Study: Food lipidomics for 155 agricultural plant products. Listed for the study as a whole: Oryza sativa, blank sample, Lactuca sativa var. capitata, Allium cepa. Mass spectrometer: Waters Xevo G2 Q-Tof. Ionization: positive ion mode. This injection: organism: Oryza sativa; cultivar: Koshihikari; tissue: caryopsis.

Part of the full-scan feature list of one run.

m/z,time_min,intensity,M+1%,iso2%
274.199,0.73,6.5e2,-,-
283.149,0.73,6.4e2,-,-
119.090,0.73,9.6e2,-,-
255.197,0.73,7.2e2,-,-
213.114,0.74,1.3e3,-,-
211.097,0.74,1.2e3,-,-
255.161,0.74,1.1e3,-,-
151.098,0.74,9.9e2,-,-
171.105,0.74,9.4e2,-,-
197.155,0.74,7.1e2,-,-
295.190,0.74,6.4e2,-,-
277.180,0.74,6.3e2,-,-
244.156,0.74,1.2e3,-,-
246.171,0.74,8.5e2,-,-
267.147,0.74,7.1e2,-,-
188.959,0.74,1.3e3,-,-
313.238,0.74,8.6e2,-,-
333.224,0.74,7.8e2,-,-
215.127,0.74,7.3e2,-,-
251.193,0.75,7.5e2,-,-
190.954,0.75,1.5e3,-,-
274.166,0.75,1.2e3,-,-
197.117,0.76,1.9e3,-,-
146.984,0.76,1.6e3,-,-
288.184,0.76,1.0e3,-,-
211.096,0.76,8.3e2,-,-
251.160,0.76,6.2e2,-,-
228.200,0.76,1.3e3,-,-
119.093,0.76,6.8e2,-,-
302.162,0.76,6.2e2,-,-
239.127,0.77,1.1e3,-,-
213.151,0.77,9.7e2,-,-
151.094,0.77,9.0e2,-,-
316.201,0.77,1.6e3,-,-
205.086,0.77,1.2e3,-,-
179.110,0.77,8.2e2,-,-
245.135,0.77,6.4e2,-,-
121.103,0.77,6.2e2,-,-
309.207,0.77,7.1e2,-,-
130.155,0.77,6.9e2,-,-
